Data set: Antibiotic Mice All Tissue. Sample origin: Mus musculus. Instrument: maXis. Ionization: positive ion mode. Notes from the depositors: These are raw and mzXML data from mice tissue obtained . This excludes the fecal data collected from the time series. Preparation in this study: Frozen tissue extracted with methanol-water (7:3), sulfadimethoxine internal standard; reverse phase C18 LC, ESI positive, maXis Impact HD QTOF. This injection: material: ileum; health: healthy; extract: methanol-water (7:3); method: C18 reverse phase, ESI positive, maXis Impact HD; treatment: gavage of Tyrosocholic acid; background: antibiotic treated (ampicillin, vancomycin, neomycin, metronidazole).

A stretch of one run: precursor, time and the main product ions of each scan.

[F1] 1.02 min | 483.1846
84.0812 | 449 / 85.0805 | 45 / 95.0498 | 50 / 101.1019 | 50 /
115.0877 | 49 / 117.0599 | 43 / 127.0483 | 508 / 129.1064 | 62 /
130.0851 | 1000 / 131.0907 | 132 / 136.0755 | 46 / 136.9910 | 46 /
141.1045 | 45 / 147.1131 | 899 / 148.1192 | 40 / 166.0513 | 45 /
168.0309 | 39 / 283.9315 | 45

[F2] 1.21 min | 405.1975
86.0997 | 52 / 87.0568 | 25 / 100.0763 | 44 / 102.0474 | 26 /
103.0540 | 61 / 107.0511 | 35 / 120.0286 | 26 / 120.0597 | 67 /
120.0819 | 1000 / 121.0830 | 33 / 127.0308 | 44 / 127.0535 | 39 /
128.0257 | 25 / 131.0498 | 54 / 149.0588 | 104 / 159.1049 | 28 /
166.0871 | 211 / 189.0630 | 28 / 217.0785 | 24 / 230.0743 | 24 /
239.1434 | 26 / 243.0984 | 26

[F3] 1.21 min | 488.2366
86.9408 | 59 / 88.0435 | 96 / 102.0547 | 54 / 115.0880 | 51 /
117.0537 | 63 / 127.0489 | 1000 / 130.0846 | 248 / 131.0905 | 63 /
132.0983 | 72 / 141.0962 | 54 / 147.1092 | 89 / 156.0771 | 78 /
166.0847 | 54 / 171.1149 | 60 / 178.0835 | 89 / 185.0936 | 118 /
199.1058 | 67 / 201.1197 | 66 / 217.1029 | 57 / 247.1291 | 72 /
264.1207 | 62 / 292.1064 | 66

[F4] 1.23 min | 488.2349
84.0781 | 91 / 117.0577 | 75 / 120.0837 | 69 / 127.0269 | 118 /
127.0505 | 1000 / 128.0572 | 111 / 129.0574 | 120 / 130.0864 | 276 /
131.0776 | 71 / 132.1036 | 70 / 147.1124 | 176 / 159.0833 | 141 /
173.0549 | 70 / 173.1232 | 68 / 175.1201 | 209 / 199.0695 | 71 /
201.1232 | 171 / 212.0917 | 87 / 229.1152 | 109 / 241.0769 | 73 /
244.0983 | 105 / 264.1277 | 114

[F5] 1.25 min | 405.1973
86.0980 | 52 / 103.0534 | 71 / 107.0512 | 24 / 117.0547 | 24 /
120.0814 | 1000 / 127.0516 | 101 / 141.0665 | 41 / 142.0885 | 29 /
146.0958 | 33 / 147.0780 | 28 / 149.0571 | 24 / 166.0916 | 182 /
173.0907 | 28 / 173.1288 | 73 / 175.1182 | 43 / 187.1278 | 41 /
189.1267 | 30 / 217.0925 | 26 / 219.1508 | 32 / 300.1793 | 29 /
323.0804 | 28 / 382.8985 | 28

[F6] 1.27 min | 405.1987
81.0359 | 52 / 84.0469 | 68 / 86.0947 | 87 / 94.0691 | 77 /
101.0545 | 56 / 102.0546 | 49 / 103.0578 | 118 / 120.0811 | 1000 /
127.0494 | 217 / 128.1089 | 66 / 129.1042 | 54 / 131.0511 | 52 /
140.0884 | 54 / 143.1223 | 112 / 144.0664 | 54 / 147.1150 | 62 /
156.0780 | 49 / 166.0867 | 332 / 167.0812 | 108 / 168.0650 | 66 /
172.0742 | 59 / 201.1263 | 49

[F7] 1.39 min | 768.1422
129.0990 | 31 / 130.0856 | 533 / 131.0916 | 51 / 147.1127 | 1000 /
148.1114 | 56 / 175.1222 | 239 / 176.1254 | 23 / 186.0785 | 26 /
201.0787 | 23 / 249.0942 | 35 / 262.0312 | 23 / 338.1200 | 30 /
349.2228 | 25 / 403.1506 | 27 / 412.1000 | 32

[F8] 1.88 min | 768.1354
84.0848 | 31 / 130.0866 | 311 / 131.0885 | 39 / 147.1127 | 1000 /
148.1202 | 76 / 175.1184 | 386 / 176.1235 | 31 / 255.0575 | 26 /
261.1406 | 39 / 277.1491 | 32 / 316.1494 | 26 / 370.0875 | 30 /
377.6825 | 27 / 555.2795 | 31 / 622.0154 | 36

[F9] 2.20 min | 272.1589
94.0394 | 55 / 95.0238 | 43 / 97.0318 | 36 / 109.0533 | 35 /
110.0763 | 44 / 112.0514 | 438 / 113.0514 | 33 / 119.0339 | 69 /
136.0614 | 1000 / 137.0648 | 138 / 157.1340 | 34 / 193.0914 | 30 /
194.9389 | 39 / 256.0661 | 32

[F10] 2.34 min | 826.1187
146.0604 | 25 / 188.0692 | 420 / 189.0694 | 41 / 203.1383 | 26 /
205.0959 | 213 / 206.0986 | 45 / 622.0283 | 1000 / 623.0317 | 148 /
624.0325 | 30

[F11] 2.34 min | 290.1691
84.9993 | 20 / 86.1017 | 23 / 94.0404 | 35 / 98.9870 | 22 /
99.0581 | 24 / 109.0513 | 28 / 109.0760 | 23 / 110.0342 | 133 /
111.0240 | 22 / 119.0368 | 164 / 128.0469 | 73 / 134.0488 | 25 /
135.0304 | 585 / 136.0617 | 1000 / 137.0419 | 48 / 137.0641 | 57 /
152.0559 | 477 / 153.0047 | 23 / 153.0398 | 240 / 154.0383 | 28

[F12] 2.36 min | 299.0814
81.0360 | 26 / 85.0663 | 31 / 107.0844 | 23 / 109.0448 | 28 /
121.0834 | 43 / 126.0383 | 34 / 126.0900 | 27 / 134.0508 | 26 /
135.0318 | 153 / 136.0290 | 28 / 136.0601 | 189 / 137.0445 | 35 /
152.0268 | 74 / 152.0558 | 1000 / 153.0426 | 135 / 154.0421 | 49 /
159.1122 | 28 / 187.1059 | 62 / 219.0330 | 25 / 221.0383 | 25 /
239.9860 | 23 / 257.2340 | 23

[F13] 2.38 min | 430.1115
65.9827 | 72 / 81.0359 | 158 / 84.0467 | 82 / 110.0990 | 125 /
116.0693 | 69 / 120.0816 | 83 / 136.0631 | 1000 / 137.0634 | 99 /
142.0834 | 71 / 143.1178 | 73 / 155.0880 | 101 / 157.1297 | 90 /
159.1103 | 72 / 166.0904 | 75 / 183.1168 | 82 / 183.1477 | 130 /
185.0874 | 83 / 187.1060 | 175 / 188.0676 | 72 / 213.0871 | 119 /
215.1346 | 136 / 244.1251 | 73

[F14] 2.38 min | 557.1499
108.0150 | 76 / 112.0529 | 1000 / 113.0532 | 69 / 115.0532 | 70 /
136.0647 | 77 / 143.0905 | 65 / 152.0536 | 237 / 157.0975 | 96 /
169.1338 | 83 / 171.0859 | 68 / 181.0646 | 91 / 188.0735 | 258 /
189.0717 | 94 / 217.0330 | 68 / 219.0865 | 64 / 224.0724 | 65 /
226.1085 | 106 / 227.1028 | 68 / 232.0950 | 70 / 243.1443 | 64 /
244.1343 | 76 / 542.2368 | 72

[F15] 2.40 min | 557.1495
112.0197 | 62 / 112.0508 | 1000 / 113.0567 | 71 / 136.0262 | 52 /
136.0632 | 88 / 152.0570 | 188 / 159.0538 | 48 / 161.0586 | 117 /
162.0506 | 56 / 171.1184 | 52 / 183.1517 | 49 / 186.1555 | 50 /
188.0654 | 133 / 197.0219 | 51 / 225.1732 | 53 / 226.0796 | 59 /
232.0791 | 52 / 244.0890 | 65 / 244.1220 | 69 / 265.0854 | 49 /
272.0152 | 49 / 438.2156 | 59

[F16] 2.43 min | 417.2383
86.0979 | 196 / 95.0248 | 108 / 101.0691 | 85 / 102.0575 | 73 /
112.0502 | 684 / 113.0551 | 70 / 127.0445 | 77 / 136.0606 | 1000 /
137.0654 | 144 / 141.0996 | 115 / 143.1185 | 77 / 155.1153 | 87 /
171.1465 | 71 / 173.1241 | 119 / 181.0911 | 91 / 183.1096 | 69 /
187.0713 | 99 / 187.1111 | 141 / 187.1421 | 101 / 199.1048 | 82 /
201.1229 | 110 / 417.2332 | 87

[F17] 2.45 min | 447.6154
81.0340 | 37 / 136.0608 | 1000 / 137.0625 | 60 / 152.0556 | 385 /
157.0949 | 62 / 173.0960 | 68 / 173.1289 | 64 / 187.1067 | 46 /
197.1265 | 42 / 199.1053 | 65 / 200.1001 | 41 / 201.0791 | 37 /
201.1257 | 50 / 216.0880 | 125 / 217.0766 | 43 / 217.1106 | 56 /
229.1201 | 44 / 231.0938 | 47 / 241.0807 | 45 / 245.1120 | 43 /
315.1246 | 40 / 332.0710 | 80

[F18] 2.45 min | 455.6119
110.0359 | 33 / 112.0524 | 25 / 120.0806 | 66 / 135.0254 | 23 /
136.0613 | 729 / 137.0621 | 63 / 152.0564 | 1000 / 153.0574 | 80 /
155.0807 | 55 / 161.0650 | 29 / 169.1378 | 26 / 202.0874 | 23 /
213.0912 | 28 / 216.0838 | 65 / 227.0960 | 33 / 229.1546 | 20 /
232.0827 | 63 / 252.1308 | 30 / 302.1559 | 22 / 326.1447 | 22 /
332.0731 | 103 / 333.0724 | 26

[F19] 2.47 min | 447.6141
102.0572 | 59 / 104.0501 | 58 / 136.0626 | 1000 / 143.1192 | 110 /
147.0765 | 92 / 152.0571 | 528 / 183.1150 | 70 / 185.0942 | 71 /
199.0894 | 63 / 200.0989 | 63 / 201.1207 | 146 / 203.1055 | 106 /
215.1335 | 59 / 216.0885 | 288 / 217.0785 | 178 / 217.1185 | 73 /
229.1175 | 109 / 231.1008 | 75 / 232.0860 | 59 / 246.1069 | 61 /
330.1685 | 61 / 332.0762 | 110

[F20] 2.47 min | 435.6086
102.0563 | 121 / 112.0514 | 695 / 129.0683 | 69 / 136.0614 | 1000 /
137.0627 | 70 / 152.0560 | 792 / 173.0775 | 69 / 182.0784 | 68 /
191.1019 | 71 / 192.0768 | 95 / 197.1299 | 110 / 201.1253 | 148 /
215.1372 | 217 / 216.0876 | 434 / 217.0896 | 76 / 219.1306 | 66 /
225.1213 | 73 / 226.1515 | 65 / 231.0633 | 66 / 243.1289 | 94 /
326.1678 | 62 / 332.0728 | 70

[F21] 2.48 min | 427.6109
112.0492 | 378 / 116.0725 | 121 / 126.0691 | 61 / 129.0700 | 65 /
130.0515 | 79 / 136.0627 | 1000 / 152.0551 | 99 / 155.0848 | 73 /
172.0470 | 67 / 187.1032 | 67 / 188.0653 | 96 / 195.1065 | 61 /
200.0397 | 136 / 204.0930 | 79 / 215.1409 | 63 / 216.0897 | 185 /
230.0777 | 68 / 231.0909 | 68 / 242.1179 | 64 / 244.0797 | 64 /
246.0397 | 117 / 425.2375 | 93

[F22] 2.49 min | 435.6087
112.0527 | 364 / 120.0811 | 34 / 135.0307 | 43 / 136.0188 | 32 /
136.0620 | 1000 / 137.0579 | 95 / 152.0571 | 873 / 153.0447 | 44 /
161.0579 | 33 / 173.0966 | 42 / 191.1032 | 53 / 192.0746 | 108 /
197.1252 | 34 / 201.1231 | 46 / 215.1409 | 76 / 216.0897 | 198 /
217.0885 | 35 / 229.1208 | 54 / 231.0942 | 33 / 232.0796 | 72 /
243.1369 | 38 / 332.0768 | 48

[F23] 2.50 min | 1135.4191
85.0347 | 48 / 167.0345 | 53 / 186.0812 | 48 / 204.0840 | 312 /
205.0636 | 76 / 205.0890 | 90 / 256.0791 | 48 / 274.0908 | 1000 /
275.0962 | 81 / 292.1016 | 800 / 293.1077 | 260 / 366.0988 | 60 /
366.1379 | 784 / 367.1471 | 145 / 454.1616 | 78 / 528.2051 | 77 /
657.2369 | 543 / 658.2425 | 125 / 659.2523 | 64 / 690.2545 | 69 /
985.3343 | 57 / 1077.4391 | 69

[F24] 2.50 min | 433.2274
86.0966 | 56 / 88.0376 | 56 / 102.0566 | 89 / 110.0358 | 72 /
112.0518 | 256 / 116.0683 | 46 / 135.0327 | 74 / 136.0618 | 1000 /
138.0514 | 52 / 140.0679 | 60 / 141.0653 | 86 / 141.1019 | 43 /
152.0565 | 628 / 153.0352 | 82 / 171.1100 | 59 / 173.0930 | 59 /
181.0963 | 56 / 185.0913 | 69 / 201.0913 | 50 / 203.1042 | 60 /
215.1358 | 85 / 231.0675 | 43

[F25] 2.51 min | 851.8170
113.0530 | 56 / 152.0609 | 95 / 197.0218 | 51 / 197.0469 | 65 /
204.0910 | 320 / 229.1163 | 61 / 229.1543 | 1000 / 230.1592 | 229 /
231.1639 | 313 / 233.1481 | 116 / 274.0913 | 618 / 275.0959 | 115 /
292.1050 | 177 / 332.0778 | 117 / 366.1378 | 317 / 367.1446 | 119 /
419.2108 | 63 / 431.1707 | 57 / 528.1879 | 57 / 572.1506 | 98 /
621.1110 | 69 / 658.2489 | 81

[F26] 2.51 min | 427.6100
112.0503 | 184 / 136.0613 | 1000 / 137.0622 | 76 / 144.0701 | 42 /
171.0727 | 23 / 192.0746 | 54 / 216.0874 | 158 / 332.0777 | 44 /
425.2476 | 43

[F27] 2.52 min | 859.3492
136.0587 | 158 / 152.0585 | 193 / 163.0551 | 121 / 168.0689 | 87 /
173.0477 | 65 / 173.0934 | 298 / 204.0868 | 1000 / 237.1246 | 65 /
325.1131 | 269 / 326.1266 | 70 / 366.1410 | 415 / 367.1482 | 59 /
454.7168 | 103 / 528.1805 | 97 / 532.2652 | 75 / 572.1525 | 96 /
573.1614 | 76 / 645.1354 | 74 / 697.2933 | 58 / 704.3459 | 442 /
705.3413 | 213 / 750.1232 | 59

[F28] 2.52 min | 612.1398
136.0626 | 495 / 152.0562 | 1000 / 153.0531 | 45 / 171.1086 | 45 /
216.0892 | 312 / 217.0889 | 54 / 232.0814 | 202 / 233.0948 | 44 /
241.0806 | 56 / 257.0772 | 44 / 271.1419 | 70 / 276.1413 | 48 /
284.1293 | 47 / 293.1194 | 52 / 332.0729 | 294 / 332.1395 | 46 /
358.1801 | 49 / 406.1706 | 51 / 492.0789 | 80 / 493.0676 | 60 /
508.0512 | 64 / 510.0739 | 150

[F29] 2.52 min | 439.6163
120.0825 | 44 / 126.0625 | 39 / 136.0617 | 1000 / 137.0623 | 31 /
152.0574 | 146 / 159.0741 | 25 / 182.0805 | 46 / 216.0887 | 204 /
230.1133 | 21 / 235.1082 | 30 / 332.0711 | 44

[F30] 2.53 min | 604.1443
112.0523 | 86 / 136.0623 | 1000 / 137.0660 | 106 / 145.0469 | 86 /
152.0568 | 692 / 203.1105 | 80 / 215.1344 | 107 / 216.0860 | 375 /
229.1165 | 113 / 317.1505 | 103 / 332.0698 | 228 / 333.0724 | 133 /
384.2250 | 86 / 387.1754 | 83 / 394.0829 | 98 / 413.0438 | 76 /
433.2227 | 95 / 469.1891 | 126 / 492.0655 | 223 / 500.2358 | 99 /
510.0844 | 130 / 602.3042 | 101

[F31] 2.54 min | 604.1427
112.0541 | 89 / 132.1050 | 55 / 136.0613 | 1000 / 137.0623 | 82 /
147.0741 | 72 / 152.0553 | 575 / 171.1095 | 113 / 187.1053 | 68 /
192.0808 | 131 / 216.0911 | 345 / 230.1205 | 73 / 231.0987 | 82 /
273.1434 | 58 / 314.0657 | 90 / 327.1216 | 57 / 332.0689 | 135 /
346.1335 | 57 / 412.0451 | 62 / 492.0497 | 84 / 492.0895 | 86 /
510.0781 | 65 / 586.2462 | 58

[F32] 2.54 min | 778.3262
126.0570 | 147 / 136.0560 | 152 / 138.0526 | 101 / 152.0536 | 90 /
156.0708 | 103 / 163.0593 | 340 / 168.0726 | 98 / 173.0901 | 160 /
186.0751 | 146 / 204.0822 | 1000 / 274.1405 | 138 / 331.1331 | 90 /
332.0730 | 91 / 366.1337 | 257 / 374.2126 | 90 / 501.2715 | 128 /
528.1861 | 104 / 556.1434 | 99 / 704.3236 | 200 / 704.3606 | 359 /
705.3436 | 98 / 776.3738 | 96

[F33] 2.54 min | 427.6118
81.0302 | 61 / 97.0297 | 73 / 112.0505 | 148 / 116.0743 | 61 /
136.0595 | 1000 / 137.0648 | 71 / 144.0636 | 255 / 152.0535 | 128 /
155.0796 | 69 / 156.0744 | 69 / 161.0563 | 55 / 169.0943 | 51 /
173.1265 | 48 / 187.0952 | 86 / 187.1147 | 54 / 196.0605 | 51 /
213.0749 | 64 / 216.0882 | 82 / 246.0409 | 53 / 262.0636 | 60 /
292.1425 | 47 / 425.2318 | 125

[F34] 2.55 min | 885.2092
112.0510 | 122 / 136.0631 | 1000 / 138.0616 | 57 / 152.0579 | 343 /
153.0655 | 48 / 161.0567 | 81 / 168.0635 | 67 / 204.0877 | 108 /
216.0922 | 53 / 225.1176 | 46 / 230.0842 | 54 / 232.0633 | 49 /
243.1326 | 117 / 244.1288 | 62 / 261.1455 | 231 / 263.1295 | 46 /
332.0757 | 696 / 333.0797 | 92 / 412.0916 | 83 / 460.2381 | 48 /
510.0766 | 50 / 557.0963 | 47

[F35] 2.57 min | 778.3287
112.0505 | 352 / 136.0565 | 152 / 138.0554 | 134 / 152.0525 | 99 /
163.0382 | 89 / 163.0606 | 443 / 168.0628 | 220 / 173.0925 | 177 /
204.0870 | 1000 / 205.0900 | 106 / 274.1404 | 77 / 366.1385 | 333 /
431.2169 | 123 / 501.2603 | 95 / 532.1277 | 95 / 532.2512 | 84 /
556.1494 | 86 / 690.2455 | 78 / 704.3466 | 286 / 705.3221 | 131 /
705.3625 | 158 / 776.3661 | 100

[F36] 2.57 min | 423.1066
81.0355 | 88 / 112.0525 | 1000 / 114.0571 | 91 / 117.0529 | 101 /
120.0794 | 106 / 136.0618 | 952 / 152.0572 | 193 / 161.0609 | 99 /
171.0768 | 86 / 173.1326 | 149 / 187.1113 | 98 / 188.0748 | 77 /
189.0893 | 105 / 191.0968 | 89 / 193.0756 | 115 / 203.1365 | 74 /
208.0659 | 123 / 216.0894 | 481 / 217.0889 | 146 / 226.1176 | 78 /
228.0875 | 76 / 249.1165 | 165

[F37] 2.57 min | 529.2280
95.0273 | 78 / 110.0612 | 126 / 112.0510 | 1000 / 153.0661 | 59 /
155.0853 | 38 / 173.0977 | 39 / 183.0693 | 55 / 185.0954 | 61 /
209.0918 | 413 / 210.0961 | 109 / 217.1153 | 40 / 225.0960 | 42 /
226.1162 | 322 / 227.1037 | 71 / 227.1270 | 47 / 244.1275 | 66 /
286.1820 | 168 / 287.1886 | 47 / 296.1649 | 118 / 301.1176 | 48 /
357.2141 | 126 / 358.1949 | 52

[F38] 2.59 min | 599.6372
112.0508 | 76 / 135.0354 | 31 / 136.0183 | 30 / 136.0621 | 1000 /
137.0642 | 28 / 152.0579 | 544 / 153.0611 | 79 / 161.0598 | 92 /
169.1015 | 30 / 172.0737 | 28 / 195.1046 | 29 / 201.1145 | 32 /
216.0873 | 426 / 217.0788 | 41 / 232.0818 | 58 / 244.1296 | 83 /
263.1055 | 66 / 315.1291 | 44 / 332.0727 | 211 / 333.0834 | 28 /
399.2230 | 30 / 492.0680 | 116

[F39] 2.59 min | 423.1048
81.0332 | 65 / 102.0564 | 52 / 112.0508 | 1000 / 113.0486 | 90 /
114.0496 | 49 / 120.0817 | 135 / 121.0856 | 53 / 126.0587 | 57 /
127.0490 | 90 / 130.0416 | 74 / 136.0612 | 646 / 137.0678 | 48 /
171.0751 | 57 / 208.0645 | 77 / 216.0869 | 565 / 241.0817 | 119 /
244.1063 | 56 / 249.1218 | 48 / 250.1221 | 51 / 259.0844 | 58 /
272.1013 | 49 / 403.1720 | 58

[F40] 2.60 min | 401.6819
86.0899 | 106 / 114.0535 | 104 / 116.0728 | 205 / 129.1051 | 110 /
134.0430 | 141 / 135.0503 | 123 / 136.0619 | 1000 / 137.0678 | 150 /
152.0582 | 634 / 157.1012 | 133 / 157.1325 | 295 / 183.1471 | 177 /
185.0928 | 221 / 187.1056 | 179 / 196.0617 | 144 / 200.1047 | 122 /
201.0868 | 479 / 213.0912 | 337 / 216.0883 | 310 / 225.1253 | 148 /
242.1527 | 105 / 308.1711 | 113

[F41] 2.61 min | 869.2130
110.0693 | 61 / 112.0546 | 143 / 133.0509 | 62 / 136.0608 | 1000 /
137.0688 | 188 / 138.0425 | 66 / 173.0940 | 66 / 178.9931 | 65 /
186.0694 | 61 / 203.1006 | 88 / 204.0846 | 106 / 207.0549 | 63 /
216.0862 | 268 / 260.1562 | 74 / 332.0714 | 542 / 538.2352 | 65 /
548.1573 | 65 / 572.2689 | 83 / 636.1283 | 157 / 692.1557 | 76 /
734.1552 | 96 / 869.2133 | 151

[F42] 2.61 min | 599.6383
81.0374 | 60 / 136.0620 | 1000 / 137.0661 | 51 / 152.0568 | 823 /
153.0598 | 49 / 161.0581 | 86 / 213.1005 | 41 / 215.1402 | 43 /
216.0860 | 541 / 217.0860 | 52 / 225.0809 | 50 / 263.0986 | 92 /
272.1563 | 51 / 282.1018 | 64 / 318.1357 | 50 / 332.0739 | 102 /
332.1111 | 52 / 357.1887 | 68 / 392.1363 | 59 / 412.0354 | 54 /
492.0577 | 60 / 562.2178 | 67

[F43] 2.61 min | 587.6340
112.0510 | 489 / 136.0623 | 609 / 152.0550 | 514 / 155.0811 | 259 /
187.1063 | 151 / 200.0354 | 139 / 213.0938 | 90 / 216.0860 | 288 /
217.0914 | 116 / 217.1163 | 112 / 246.0399 | 1000 / 252.1339 | 287 /
253.1310 | 133 / 323.2073 | 139 / 332.0346 | 91 / 332.0745 | 124 /
351.2025 | 228 / 357.1804 | 141 / 431.2138 | 138 / 440.2126 | 104 /
585.2914 | 377 / 586.0286 | 99

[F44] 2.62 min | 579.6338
112.0505 | 482 / 136.0622 | 1000 / 137.0667 | 132 / 146.0590 | 52 /
148.0630 | 55 / 152.0577 | 127 / 161.0591 | 155 / 192.0779 | 175 /
201.1232 | 50 / 213.1219 | 81 / 214.1285 | 42 / 216.0873 | 701 /
217.0873 | 136 / 229.1170 | 44 / 243.1347 | 64 / 269.1513 | 41 /
305.0527 | 49 / 332.0763 | 180 / 451.1850 | 46 / 492.0621 | 66 /
543.0764 | 41 / 577.2756 | 63

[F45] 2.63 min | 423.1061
81.0374 | 26 / 112.0514 | 756 / 113.0529 | 47 / 120.0829 | 35 /
127.0510 | 109 / 136.0617 | 1000 / 137.0635 | 91 / 161.0645 | 23 /
192.0765 | 28 / 216.0892 | 33 / 332.0731 | 47

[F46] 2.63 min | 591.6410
112.0519 | 158 / 126.0682 | 42 / 136.0629 | 1000 / 137.0658 | 74 /
152.0599 | 114 / 161.0611 | 41 / 192.0751 | 37 / 213.0844 | 38 /
215.1411 | 36 / 216.0869 | 453 / 217.1067 | 50 / 218.1280 | 48 /
246.0500 | 100 / 247.0428 | 51 / 259.0957 | 42 / 305.0614 | 45 /
332.0774 | 119 / 357.1768 | 53 / 373.1682 | 39 / 412.0415 | 37 /
492.0655 | 74 / 510.0993 | 41

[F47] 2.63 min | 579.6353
112.0518 | 345 / 113.0569 | 64 / 136.0360 | 42 / 136.0616 | 1000 /
137.0657 | 82 / 152.0549 | 108 / 173.1194 | 45 / 192.0815 | 75 /
201.0910 | 58 / 213.1222 | 63 / 216.0883 | 535 / 217.0886 | 73 /
229.1175 | 46 / 244.1243 | 46 / 247.1159 | 47 / 332.0836 | 137 /
333.0675 | 46 / 334.1038 | 52 / 346.1294 | 48 / 420.1888 | 46 /
492.0725 | 42 / 559.2805 | 45

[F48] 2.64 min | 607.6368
102.0579 | 97 / 131.0838 | 75 / 136.0622 | 333 / 152.0574 | 1000 /
153.0568 | 134 / 185.1285 | 68 / 187.1078 | 89 / 215.1045 | 70 /
216.0881 | 265 / 232.0823 | 110 / 241.0802 | 105 / 274.1032 | 105 /
288.1215 | 65 / 330.1311 | 112 / 332.0804 | 142 / 357.1853 | 81 /
376.1774 | 74 / 401.1652 | 171 / 402.1780 | 67 / 403.1546 | 95 /
488.2340 | 97 / 517.2396 | 74

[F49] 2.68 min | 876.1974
93.0461 | 71 / 136.0608 | 123 / 138.0562 | 136 / 152.0575 | 1000 /
153.0636 | 110 / 161.0597 | 299 / 204.0787 | 170 / 207.0779 | 117 /
216.0856 | 78 / 225.0815 | 112 / 230.1117 | 86 / 232.0792 | 152 /
274.0869 | 82 / 305.0527 | 409 / 332.0681 | 104 / 367.1377 | 112 /
385.0813 | 78 / 458.2578 | 83 / 492.0759 | 90 / 622.0297 | 70 /
627.1173 | 131 / 688.2725 | 76

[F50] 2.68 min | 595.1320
112.0501 | 189 / 136.0626 | 918 / 152.0569 | 1000 / 153.0571 | 143 /
161.0605 | 46 / 213.0835 | 39 / 216.0899 | 281 / 218.1070 | 61 /
229.1256 | 50 / 232.0855 | 71 / 251.0878 | 58 / 258.1403 | 41 /
259.0862 | 39 / 305.0555 | 57 / 332.0690 | 39 / 336.1605 | 44 /
373.1729 | 55 / 459.7442 | 42 / 478.1848 | 47 / 505.0443 | 43 /
592.3104 | 48 / 593.2880 | 62

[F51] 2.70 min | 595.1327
81.0366 | 169 / 112.0491 | 75 / 120.0853 | 98 / 136.0615 | 1000 /
152.0571 | 852 / 153.0574 | 75 / 155.0783 | 56 / 166.0887 | 52 /
192.0754 | 123 / 201.0863 | 62 / 203.1038 | 65 / 216.0882 | 291 /
227.0978 | 68 / 232.0758 | 60 / 244.0944 | 52 / 251.1016 | 58 /
276.1384 | 56 / 300.1895 | 64 / 305.0600 | 108 / 332.0780 | 65 /
516.2306 | 62 / 592.3192 | 58

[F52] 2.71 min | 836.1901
112.0517 | 1000 / 113.0526 | 85 / 127.0523 | 49 / 136.0633 | 54 /
161.0609 | 212 / 192.0770 | 73 / 201.1194 | 34 / 207.0738 | 127 /
212.0882 | 53 / 225.0775 | 67 / 230.0770 | 37 / 305.0552 | 177 /
305.0993 | 58 / 306.0565 | 47 / 323.0676 | 37 / 337.1768 | 31 /
366.1406 | 56 / 403.0112 | 32 / 403.0345 | 57 / 403.0795 | 46 /
414.6678 | 39 / 514.1296 | 36

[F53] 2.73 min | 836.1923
112.0509 | 1000 / 113.0546 | 89 / 130.0479 | 58 / 136.0602 | 123 /
152.0561 | 131 / 161.0334 | 59 / 161.0598 | 238 / 192.0765 | 153 /
207.0768 | 422 / 212.0876 | 89 / 216.0824 | 81 / 225.0881 | 69 /
274.0859 | 54 / 305.0529 | 204 / 305.1103 | 81 / 306.0599 | 78 /
332.0805 | 57 / 334.1079 | 98 / 403.0267 | 105 / 403.0774 | 60 /
412.1584 | 50 / 705.2599 | 55

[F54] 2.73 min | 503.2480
113.0717 | 163 / 129.0650 | 142 / 136.0627 | 542 / 141.0653 | 185 /
143.1170 | 306 / 147.0758 | 127 / 152.0564 | 336 / 159.0765 | 368 /
185.1658 | 251 / 187.0696 | 1000 / 187.1089 | 229 / 188.0734 | 148 /
189.1185 | 252 / 199.0763 | 217 / 201.0806 | 134 / 201.1194 | 174 /
213.0884 | 137 / 227.0637 | 199 / 244.0910 | 565 / 246.1439 | 173 /
255.1008 | 135 / 299.1786 | 166

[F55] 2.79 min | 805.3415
129.1024 | 871 / 136.0668 | 129 / 189.0661 | 71 / 204.0813 | 96 /
207.0729 | 68 / 213.0932 | 103 / 221.0924 | 127 / 226.1141 | 180 /
227.1207 | 107 / 229.1196 | 70 / 231.0945 | 72 / 244.1239 | 498 /
337.1393 | 70 / 344.1233 | 114 / 355.1614 | 190 / 373.1780 | 138 /
433.1795 | 413 / 434.1938 | 96 / 470.2232 | 110 / 585.2549 | 79 /
803.3588 | 109 / 805.3401 | 1000

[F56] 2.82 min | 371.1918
114.0918 | 67 / 116.0731 | 158 / 122.0913 | 62 / 124.0770 | 80 /
125.0761 | 128 / 131.0851 | 67 / 136.0637 | 86 / 138.0814 | 61 /
139.0891 | 68 / 146.0932 | 104 / 147.1107 | 60 / 171.0791 | 136 /
173.0549 | 66 / 188.9833 | 65 / 195.0682 | 86 / 196.0617 | 1000 /
197.0661 | 308 / 213.0835 | 80 / 223.1026 | 68 / 251.1315 | 81 /
252.1077 | 88 / 309.0894 | 60

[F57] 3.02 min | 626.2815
116.0435 | 73 / 125.9920 | 93 / 138.0515 | 70 / 155.0773 | 109 /
157.0956 | 72 / 177.0573 | 66 / 187.1358 | 98 / 226.1125 | 99 /
242.1076 | 77 / 289.9495 | 85 / 321.1176 | 99 / 339.1477 | 73 /
412.1761 | 81 / 478.9972 | 117 / 495.1936 | 81 / 540.9528 | 68 /
541.0319 | 66 / 542.0178 | 165 / 559.0246 | 90 / 622.0471 | 107 /
623.0375 | 1000 / 624.0334 | 405

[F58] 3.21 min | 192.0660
90.0486 | 64 / 91.0589 | 52 / 101.0422 | 107 / 104.0515 | 234 /
105.0565 | 46 / 118.0680 | 87 / 128.0509 | 1000 / 129.0525 | 94 /
132.0468 | 132 / 133.0493 | 64 / 146.0621 | 600 / 147.0619 | 125

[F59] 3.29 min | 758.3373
138.0610 | 51 / 147.1115 | 85 / 163.0625 | 50 / 169.0531 | 52 /
175.1201 | 1000 / 176.1261 | 194 / 201.1380 | 53 / 217.0679 | 55 /
217.1111 | 82 / 252.1023 | 64 / 269.1182 | 49 / 340.1478 | 53 /
342.1292 | 207 / 343.1395 | 68 / 350.1739 | 49 / 413.1707 | 63 /
498.1721 | 49 / 513.1957 | 55 / 544.2359 | 69 / 554.2201 | 54 /
605.2973 | 55 / 755.4199 | 60

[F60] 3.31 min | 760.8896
147.1131 | 132 / 175.1201 | 1000 / 181.0990 | 67 / 204.0865 | 59 /
205.0921 | 67 / 277.8914 | 58 / 296.1218 | 63 / 316.1134 | 60 /
342.1262 | 218 / 349.2246 | 56 / 360.1437 | 82 / 413.1708 | 234 /
414.1703 | 66 / 420.1749 | 53 / 431.1813 | 229 / 445.2535 | 56 /
513.2006 | 106 / 558.1733 | 62 / 727.3905 | 53 / 758.3277 | 249 /
759.3372 | 84 / 760.8923 | 53

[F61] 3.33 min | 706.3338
102.0562 | 64 / 142.0738 | 44 / 157.0889 | 46 / 175.1191 | 1000 /
176.1266 | 101 / 187.0743 | 147 / 187.1158 | 42 / 202.0686 | 42 /
210.0947 | 46 / 213.0830 | 57 / 215.1385 | 94 / 236.0781 | 44 /
246.1370 | 43 / 270.1188 | 63 / 323.1797 | 67 / 327.1219 | 59 /
329.1502 | 50 / 331.1311 | 53 / 403.1465 | 77 / 474.1733 | 51 /
475.1814 | 51 / 488.2332 | 45

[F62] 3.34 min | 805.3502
110.0700 | 74 / 129.1005 | 84 / 130.1030 | 51 / 175.1200 | 1000 /
176.1245 | 94 / 190.0491 | 53 / 213.0875 | 88 / 226.1220 | 96 /
230.1242 | 47 / 235.1416 | 55 / 242.1337 | 53 / 244.1342 | 56 /
275.0638 | 59 / 298.1217 | 51 / 344.1387 | 56 / 349.2292 | 111 /
355.1641 | 74 / 357.1677 | 55 / 373.1823 | 104 / 433.1703 | 81 /
434.1868 | 54 / 805.3503 | 187

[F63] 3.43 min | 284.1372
83.0587 | 114 / 92.0540 | 52 / 93.0447 | 276 / 110.0732 | 1000 /
110.0949 | 59 / 113.1132 | 63 / 120.0816 | 94 / 130.0539 | 122 /
131.0673 | 61 / 132.0566 | 59 / 135.0920 | 52 / 156.0778 | 53 /
159.1229 | 53 / 176.0863 | 57 / 181.0529 | 61 / 194.0671 | 64
